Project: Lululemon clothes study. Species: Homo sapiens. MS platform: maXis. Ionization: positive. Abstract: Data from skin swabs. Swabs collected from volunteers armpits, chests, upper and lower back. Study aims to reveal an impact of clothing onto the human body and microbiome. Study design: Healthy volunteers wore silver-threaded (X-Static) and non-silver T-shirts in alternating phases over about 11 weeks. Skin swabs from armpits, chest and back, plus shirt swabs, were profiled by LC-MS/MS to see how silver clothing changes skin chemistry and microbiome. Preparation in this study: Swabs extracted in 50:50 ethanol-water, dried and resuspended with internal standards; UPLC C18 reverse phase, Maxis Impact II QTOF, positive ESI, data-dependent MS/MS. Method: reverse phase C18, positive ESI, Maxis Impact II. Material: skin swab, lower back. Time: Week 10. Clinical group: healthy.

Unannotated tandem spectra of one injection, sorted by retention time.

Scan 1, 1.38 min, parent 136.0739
95.089: 97
136.074: 999

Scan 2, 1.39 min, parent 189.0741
107.083: 157
109.100: 108
115.115: 94
117.040: 121
118.072: 108
118.145: 58
120.060: 139
125.038: 143
129.105: 85
132.032: 108
143.113: 81
144.058: 121
144.081: 99
146.060: 999
147.066: 112
150.047: 108
160.074: 103
170.056: 121
171.104: 121
172.956: 67
189.075: 255

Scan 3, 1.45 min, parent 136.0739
119.049: 164
136.072: 999

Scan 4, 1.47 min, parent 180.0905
124.048: 552
132.082: 815
142.064: 657
155.039: 868
161.976: 447
163.065: 579
163.944: 289
171.082: 999
180.094: 868

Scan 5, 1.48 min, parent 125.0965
97.068: 189
125.096: 999

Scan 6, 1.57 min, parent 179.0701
123.077: 548
142.062: 741
143.108: 999
143.996: 741
150.061: 935
159.970: 612

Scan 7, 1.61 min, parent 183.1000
93.076: 132
95.050: 189
102.094: 113
112.958: 80
113.963: 122
118.943: 108
123.066: 80
123.086: 108
124.084: 99
128.105: 71
131.977: 99
138.067: 127
139.072: 170
140.103: 146
159.970: 146
161.975: 137
164.102: 132
165.092: 217
165.129: 141
166.095: 245
177.989: 90
183.098: 999

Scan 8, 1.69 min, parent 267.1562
87.106: 333
97.023: 787
153.054: 817
170.953: 968
174.128: 939
193.081: 575
202.950: 878
207.068: 787
224.121: 878
232.130: 394
244.915: 999
245.005: 787
249.121: 454
249.146: 515
251.049: 696
251.077: 787
251.106: 696
264.029: 727
267.160: 939

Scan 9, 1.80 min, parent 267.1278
84.046: 666
149.084: 999
161.095: 722
191.105: 694
195.112: 416
210.983: 444
221.140: 749
224.120: 639
244.105: 500
249.124: 583
249.152: 639
250.100: 639

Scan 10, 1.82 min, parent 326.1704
95.061: 109
105.032: 88
109.076: 99
112.088: 85
114.087: 92
139.051: 116
141.063: 116
141.087: 78
152.082: 88
167.069: 109
169.085: 92
175.133: 78
178.055: 82
181.100: 92
194.087: 228
242.077: 133
265.108: 92
266.162: 95
281.155: 105
282.178: 78
292.118: 88
326.171: 999

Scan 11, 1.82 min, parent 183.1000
96.079: 213
97.970: 179
107.052: 256
109.024: 230
111.086: 367
125.066: 205
125.093: 350
128.109: 145
133.026: 205
135.996: 179
136.080: 273
139.987: 239
141.953: 196
148.974: 120
159.967: 162
165.044: 171
165.088: 282
167.072: 120
177.983: 137
183.098: 999

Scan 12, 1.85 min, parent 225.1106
99.044: 162
114.088: 260
115.033: 219
121.103: 260
134.096: 325
142.104: 122
149.099: 252
163.075: 187
166.126: 244
167.031: 219
169.088: 268
191.138: 252
198.212: 89
207.111: 138
207.205: 171
209.133: 130
209.159: 195
209.194: 146
219.049: 162
225.109: 999

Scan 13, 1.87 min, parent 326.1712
95.060: 105
99.082: 79
109.066: 108
114.082: 102
119.084: 82
133.045: 108
156.076: 95
167.095: 92
168.036: 102
179.005: 92
183.097: 181
208.167: 82
209.090: 76
212.073: 118
220.147: 76
232.783: 108
236.181: 108
277.109: 105
282.174: 95
293.178: 79
324.164: 89
326.170: 999

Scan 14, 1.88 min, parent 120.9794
90.529: 940
102.971: 764
111.015: 999
120.980: 852

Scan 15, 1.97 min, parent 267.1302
102.973: 169
136.073: 209
165.098: 290
193.087: 155
195.099: 142
206.951: 67
207.034: 162
208.193: 81
212.151: 95
221.132: 122
223.114: 162
248.161: 142
249.081: 175
249.150: 189
250.103: 223
250.125: 135
263.057: 162
265.113: 67
267.128: 999

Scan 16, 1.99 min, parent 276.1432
111.087: 314
116.037: 370
132.095: 259
140.070: 314
147.087: 287
159.075: 268
159.093: 574
162.040: 768
163.047: 259
188.070: 444
199.094: 268
202.088: 601
216.068: 333
230.139: 453
241.165: 268
245.027: 278
256.018: 287
257.152: 759
258.077: 268
258.134: 287
259.044: 314
276.144: 999

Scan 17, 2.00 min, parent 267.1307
110.073: 500
164.079: 713
166.792: 975
184.096: 666
186.122: 999
193.057: 999
200.056: 761
206.121: 642
208.104: 428
209.039: 452
211.027: 404
220.153: 452
222.155: 357
231.108: 571
234.955: 214
249.153: 452

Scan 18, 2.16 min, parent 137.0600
84.959: 472
91.051: 268
95.089: 407
120.971: 204
137.062: 999

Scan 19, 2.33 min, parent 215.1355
84.079: 143
98.107: 116
111.047: 134
113.035: 147
115.076: 103
125.053: 89
126.122: 112
127.000: 129
154.116: 125
155.054: 120
155.072: 103
155.105: 317
156.088: 116
157.112: 138
170.090: 178
179.072: 94
181.122: 107
196.116: 116
197.083: 98
197.185: 94
199.063: 112
215.135: 999

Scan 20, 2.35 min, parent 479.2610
85.961: 310
107.040: 276
182.057: 276
185.081: 525
197.101: 276
219.079: 258
236.098: 241
237.115: 293
239.097: 336
251.126: 999
265.131: 344
275.163: 276
281.100: 353
283.152: 250
294.175: 344
311.048: 250
315.153: 284
343.137: 379
343.174: 267
357.118: 388
387.154: 250
477.292: 241

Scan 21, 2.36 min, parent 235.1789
86.098: 129
102.096: 275
102.969: 140
109.066: 163
111.084: 230
123.114: 135
139.079: 163
145.065: 135
155.106: 123
165.088: 163
168.139: 292
177.087: 146
182.997: 146
183.132: 163
189.041: 129
201.043: 157
201.141: 174
217.115: 174
219.126: 123
219.158: 208
222.080: 298
235.181: 999

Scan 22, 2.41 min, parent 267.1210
97.064: 146
101.060: 157
154.034: 31
170.995: 84
181.082: 99
183.103: 105
187.076: 141
192.178: 136
209.033: 120
209.114: 94
221.087: 115
227.088: 125
249.106: 267
249.144: 84
250.141: 125
251.122: 110
251.194: 152
262.044: 94
265.147: 136
267.122: 999

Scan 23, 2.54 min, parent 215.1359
95.083: 109
101.058: 81
102.049: 78
111.078: 92
115.098: 102
123.068: 99
125.055: 81
141.053: 71
154.125: 88
155.107: 244
156.075: 81
156.110: 109
170.149: 92
171.065: 106
182.123: 95
197.143: 109
215.137: 999

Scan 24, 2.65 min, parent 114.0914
97.066: 91
114.092: 999

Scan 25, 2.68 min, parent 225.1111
99.048: 492
111.081: 152
114.093: 188
117.059: 152
123.073: 183
125.091: 267
127.114: 136
129.091: 152
155.071: 136
161.143: 188
163.111: 183
169.125: 146
173.139: 157
179.141: 167
189.089: 162
191.108: 152
207.078: 136
207.106: 146
207.135: 288
208.063: 157
209.153: 309
225.111: 999

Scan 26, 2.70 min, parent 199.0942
85.051: 88
89.938: 80
139.096: 88
140.056: 113
155.069: 109
159.985: 25
164.079: 88
180.110: 109
181.067: 109
181.088: 147
183.140: 71
199.094: 999

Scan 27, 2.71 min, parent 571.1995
86.096: 109
171.075: 117
181.049: 999
182.055: 124
184.055: 113
199.065: 117
209.087: 109
239.093: 109
256.081: 120
267.154: 135
299.169: 190
303.098: 131
325.168: 175
329.145: 128
337.108: 124
343.022: 117
343.094: 135
344.099: 204
347.110: 113
415.133: 117
429.864: 157
486.116: 131

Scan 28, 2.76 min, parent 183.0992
99.026: 276
113.056: 181
113.964: 172
119.086: 258
141.957: 284
159.968: 233
160.974: 164
167.072: 181
183.099: 999

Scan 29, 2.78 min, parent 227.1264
85.031: 287
93.070: 157
99.044: 255
123.074: 196
131.061: 209
149.128: 163
150.058: 222
151.006: 229
151.110: 366
153.084: 196
166.134: 255
169.988: 255
173.131: 170
175.068: 287
183.140: 235
191.148: 398
193.123: 176
205.035: 163
209.152: 823
210.157: 176
212.105: 222
227.125: 999

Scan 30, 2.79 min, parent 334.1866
97.066: 34
105.038: 37
113.057: 102
116.079: 33
127.074: 34
149.059: 51
162.085: 37
173.079: 34
176.129: 34
180.046: 44
187.102: 35
211.091: 42
212.079: 39
223.103: 35
243.151: 34
263.149: 85
270.207: 34
283.095: 37
289.131: 35
296.159: 37
314.201: 49
334.187: 999

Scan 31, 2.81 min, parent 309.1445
99.080: 24
100.087: 25
101.024: 27
101.058: 22
121.039: 21
139.049: 34
168.114: 21
190.108: 22
193.129: 22
203.107: 31
209.030: 28
216.100: 22
254.132: 23
262.041: 30
275.152: 37
291.136: 48
292.097: 26
293.164: 25
302.191: 24
307.165: 35
307.213: 25
309.146: 999

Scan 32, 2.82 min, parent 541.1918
178.088: 252
181.049: 999
219.100: 448
247.061: 299
266.105: 291
267.159: 378
268.155: 275
271.104: 275
283.150: 378
284.165: 299
286.122: 244
295.155: 268
305.134: 448
309.141: 299
324.153: 464
330.069: 260
343.101: 291
347.140: 252
357.739: 299
380.203: 260
539.269: 425
539.307: 260

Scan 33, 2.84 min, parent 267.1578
111.079: 231
123.079: 246
127.073: 224
133.105: 246
135.084: 231
141.092: 358
141.109: 231
163.112: 253
171.112: 231
172.119: 224
187.116: 373
189.129: 313
191.145: 276
203.156: 224
222.114: 224
231.138: 306
236.209: 216
249.119: 418
249.148: 320
251.122: 239
258.089: 388
267.155: 999

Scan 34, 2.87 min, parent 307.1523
97.037: 180
99.042: 259
136.076: 259
162.073: 187
181.050: 223
183.100: 187
193.142: 230
197.121: 194
202.113: 187
204.070: 216
217.111: 230
223.162: 201
227.116: 237
228.125: 216
246.111: 266
269.122: 194
273.043: 259
277.099: 251
287.076: 302
289.133: 187
302.194: 223
307.152: 999

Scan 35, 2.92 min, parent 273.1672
85.046: 194
99.084: 149
151.080: 139
162.101: 159
163.022: 184
165.091: 109
174.111: 124
175.002: 89
193.120: 94
210.187: 114
218.137: 129
219.014: 124
221.114: 149
221.135: 149
225.139: 114
227.131: 89
228.194: 119
239.128: 119
255.123: 139
259.083: 134
262.060: 119
273.169: 999

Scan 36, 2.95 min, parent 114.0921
114.011: 123
114.091: 999
114.121: 90

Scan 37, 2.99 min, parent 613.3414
146.096: 164
161.063: 141
167.075: 169
181.051: 146
267.081: 141
267.158: 246
278.098: 155
290.114: 219
309.146: 999
310.144: 141
311.125: 192
365.176: 164
366.180: 155
367.170: 237
368.164: 210
368.185: 187
369.181: 150
369.222: 356
371.147: 150
534.215: 155
567.129: 150
613.344: 524

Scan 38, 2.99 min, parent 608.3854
133.088: 84
147.071: 73
181.060: 92
189.087: 65
233.060: 69
252.984: 67
256.085: 65
267.159: 234
302.101: 67
307.116: 67
309.035: 79
309.144: 999
310.148: 161
341.210: 65
363.138: 113
363.183: 82
363.248: 73
365.127: 67
367.178: 125
367.207: 107
419.158: 84
482.676: 69

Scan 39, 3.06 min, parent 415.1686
169.125: 143
176.082: 171
191.064: 153
193.046: 134
201.165: 190
209.030: 134
209.137: 139
218.060: 143
225.050: 148
228.098: 148
232.116: 143
237.112: 180
246.114: 134
254.146: 185
255.127: 157
273.162: 134
281.148: 171
342.256: 148
343.148: 157
355.136: 999
355.306: 185
356.151: 139

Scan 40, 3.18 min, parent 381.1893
97.029: 287
106.071: 261
138.092: 339
181.082: 287
195.095: 278
199.114: 339
202.103: 365
207.064: 400
259.137: 339
261.124: 261
268.156: 269
270.099: 287
283.816: 313
287.134: 269
317.083: 287
317.157: 261
325.173: 304
344.222: 287
363.158: 278
365.205: 287
379.217: 469
381.194: 999

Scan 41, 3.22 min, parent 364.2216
76.041: 333
97.068: 322
109.054: 376
115.042: 333
145.049: 344
145.073: 344
157.076: 354
165.073: 365
190.077: 344
202.111: 999
203.098: 408
207.077: 387
227.151: 408
228.124: 376
230.140: 763
273.095: 365
288.092: 483
291.196: 537
303.166: 344
324.222: 569
328.229: 354
358.137: 365

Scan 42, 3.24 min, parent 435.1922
107.048: 190
133.060: 105
133.078: 80
139.050: 259
147.085: 64
148.067: 66
167.113: 78
177.113: 64
189.131: 62
233.087: 76
236.070: 66
272.037: 87
282.154: 66
285.082: 62
287.160: 64
293.120: 76
299.093: 96
380.194: 94
433.141: 73
433.184: 64
433.219: 82
435.192: 999

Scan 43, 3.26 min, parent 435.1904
107.046: 333
111.081: 222
121.048: 208
122.109: 201
127.039: 236
139.054: 229
167.071: 264
181.051: 395
181.106: 229
191.064: 222
193.126: 215
195.071: 270
205.115: 222
211.169: 208
233.083: 208
237.076: 222
257.081: 222
335.150: 208
361.205: 215
392.687: 243
417.150: 215
435.190: 999

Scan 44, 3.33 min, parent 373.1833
95.087: 57
97.064: 63
109.106: 59
127.110: 55
167.039: 55
178.130: 55
191.084: 53
195.074: 63
227.957: 69
228.077: 82
259.048: 72
265.090: 78
273.156: 67
285.130: 55
297.158: 55
301.194: 57
319.186: 74
327.080: 57
330.220: 74
339.135: 57
365.183: 59
373.185: 999

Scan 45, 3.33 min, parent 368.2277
83.047: 219
109.954: 233
113.060: 999
113.111: 270
125.060: 233
141.093: 430
156.078: 233
157.102: 248
164.082: 241
167.088: 248
219.154: 263
229.108: 292
261.152: 248
262.150: 226
310.238: 233
339.227: 233
349.128: 219
349.197: 518
351.202: 416
353.203: 270
366.189: 306
366.665: 219

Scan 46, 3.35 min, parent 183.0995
99.046: 242
100.073: 257
113.966: 159
114.974: 227
123.044: 151
125.095: 250
137.132: 189
149.099: 212
151.051: 288
155.101: 98
156.138: 386
159.960: 182
161.096: 144
162.113: 129
165.071: 98
165.102: 272
167.016: 98
179.104: 204
179.980: 265
180.108: 310
180.803: 204
183.098: 999

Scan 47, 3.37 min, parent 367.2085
125.106: 85
135.083: 81
147.094: 97
165.132: 78
183.105: 81
213.112: 78
233.111: 114
240.105: 95
243.142: 95
251.125: 449
252.128: 97
274.080: 83
291.157: 126
309.172: 190
309.364: 81
310.082: 83
349.206: 164
350.201: 119
353.124: 88
365.158: 119
365.197: 169
367.210: 999

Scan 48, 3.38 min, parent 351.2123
109.027: 59
115.117: 63
123.079: 80
167.098: 59
185.098: 69
195.098: 59
199.153: 63
210.085: 61
241.084: 69
262.062: 59
262.101: 59
263.231: 71
269.138: 71
271.124: 61
287.163: 61
305.137: 69
308.094: 71
312.208: 61
322.120: 65
333.207: 80
334.209: 80
351.211: 999

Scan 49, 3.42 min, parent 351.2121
99.042: 93
101.056: 96
123.083: 89
141.047: 103
151.114: 103
173.118: 99
177.097: 129
183.105: 109
185.072: 96
187.112: 93
195.095: 96
213.051: 142
235.094: 251
236.105: 109
251.121: 93
297.191: 116
332.118: 126
335.185: 162
339.405: 96
349.157: 165
349.198: 159
351.211: 999

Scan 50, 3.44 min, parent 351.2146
113.064: 80
121.065: 80
123.116: 83
133.067: 86
165.096: 112
175.076: 83
178.151: 106
186.116: 92
220.126: 92
225.117: 100
235.096: 142
239.084: 98
246.150: 80
277.104: 83
293.128: 130
308.233: 83
333.142: 103
333.209: 100
335.159: 86
335.183: 89
349.197: 225
351.212: 999

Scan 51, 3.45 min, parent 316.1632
125.086: 82
158.086: 85
161.094: 108
163.075: 85
186.068: 90
199.073: 172
200.078: 90
211.035: 90
211.075: 794
212.078: 146
213.094: 87
225.090: 243
227.097: 120
237.091: 153
238.094: 160
241.091: 99
242.105: 115
279.137: 999
280.106: 120
280.139: 445
297.146: 127
297.188: 104

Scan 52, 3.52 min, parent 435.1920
101.062: 469
107.054: 999
109.064: 484
121.040: 878
135.088: 969
173.132: 560
207.065: 484
213.114: 530
217.091: 469
221.082: 515
233.080: 500
235.132: 621
267.133: 484
273.135: 500
321.131: 484
362.178: 575
389.207: 621
395.129: 469
398.314: 545
417.142: 530
417.183: 500
433.214: 712

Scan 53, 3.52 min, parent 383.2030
105.069: 383
123.037: 465
127.063: 397
154.094: 356
159.080: 383
165.078: 438
173.100: 369
184.071: 890
185.045: 397
206.167: 465
276.099: 383
294.213: 411
306.161: 397
321.142: 465
338.200: 411
348.189: 506
349.172: 424
365.180: 493
365.277: 506
381.192: 506
381.227: 999
383.208: 794

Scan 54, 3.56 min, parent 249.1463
95.052: 96
117.085: 86
136.073: 63
147.119: 73
159.107: 96
161.098: 102
174.018: 43
174.089: 115
185.113: 92
187.140: 79
188.138: 82
189.035: 63
189.093: 82
197.082: 53
207.097: 86
213.075: 76
221.107: 105
221.156: 59
225.040: 82
229.242: 56
229.903: 43
249.149: 999

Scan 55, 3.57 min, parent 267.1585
123.050: 137
123.081: 137
138.102: 167
169.130: 193
175.113: 147
183.103: 122
184.074: 127
189.128: 167
191.107: 127
191.147: 198
192.101: 127
205.084: 127
207.100: 122
209.091: 132
219.146: 122
221.123: 147
228.236: 127
239.165: 152
249.185: 142
249.213: 162
251.175: 147
267.156: 999

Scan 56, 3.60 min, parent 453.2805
163.055: 111
177.113: 118
189.109: 111
206.126: 121
213.147: 153
225.130: 121
231.067: 103
236.132: 114
237.109: 103
251.137: 103
263.118: 107
285.176: 107
302.211: 121
321.145: 125
363.179: 125
383.128: 118
401.224: 118
421.250: 111
422.207: 103
451.201: 235
451.267: 432
453.279: 999

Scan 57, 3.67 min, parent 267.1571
96.056: 195
111.057: 149
115.108: 162
143.086: 130
145.063: 110
149.064: 188
183.097: 149
191.053: 156
191.143: 156
206.074: 214
207.131: 123
208.135: 143
214.037: 227
221.060: 110
221.152: 279
234.113: 175
242.083: 182
249.153: 214
249.184: 156
251.121: 188
251.179: 188
267.155: 999

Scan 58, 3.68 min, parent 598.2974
125.002: 147
147.085: 134
179.069: 134
181.076: 147
184.075: 999
198.109: 170
209.079: 138
219.086: 157
223.096: 134
230.135: 157
245.152: 134
295.145: 138
296.183: 134
335.209: 175
368.110: 147
391.223: 166
459.112: 143
475.235: 143
475.296: 184
544.504: 161
545.281: 143
598.300: 939

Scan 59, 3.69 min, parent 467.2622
126.142: 167
139.079: 178
144.110: 157
157.124: 151
176.057: 189
207.137: 162
242.285: 211
267.118: 248
282.000: 157
351.157: 173
353.191: 173
377.186: 194
407.282: 173
416.253: 157
422.320: 167
423.320: 184
431.046: 167
450.300: 178
451.192: 205
465.246: 383
465.274: 713
467.261: 999

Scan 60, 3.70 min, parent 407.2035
111.080: 226
126.100: 211
139.115: 211
149.060: 262
155.114: 219
166.090: 321
175.073: 219
181.044: 233
191.072: 255
195.104: 233
215.135: 241
245.115: 255
245.155: 241
250.119: 233
251.126: 416
254.125: 226
262.124: 248
301.053: 226
346.161: 248
375.097: 226
405.224: 248
407.206: 999

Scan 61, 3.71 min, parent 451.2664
127.110: 138
133.155: 178
167.075: 152
177.050: 125
181.074: 152
225.103: 129
229.073: 129
237.164: 156
245.135: 170
249.151: 214
267.129: 152
267.154: 143
282.124: 125
373.148: 147
374.153: 138
375.186: 143
379.201: 161
431.211: 143
433.216: 236
433.252: 321
449.250: 611
451.267: 999

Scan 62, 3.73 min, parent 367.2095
109.064: 348
117.091: 285
139.058: 303
159.119: 259
161.098: 357
163.114: 330
167.069: 285
175.115: 294
177.073: 259
195.101: 830
197.076: 277
201.091: 321
207.116: 366
211.122: 312
216.175: 294
227.115: 294
287.155: 294
333.142: 312
349.171: 277
365.157: 366
365.188: 598
367.205: 999

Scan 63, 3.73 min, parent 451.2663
97.029: 281
124.066: 252
151.077: 244
151.131: 237
173.126: 252
182.080: 229
196.101: 244
213.147: 237
226.140: 229
245.137: 466
249.142: 355
277.178: 341
285.222: 341
299.120: 274
337.151: 237
414.219: 237
418.270: 237
435.267: 274
436.133: 237
449.214: 503
449.254: 399
451.264: 999
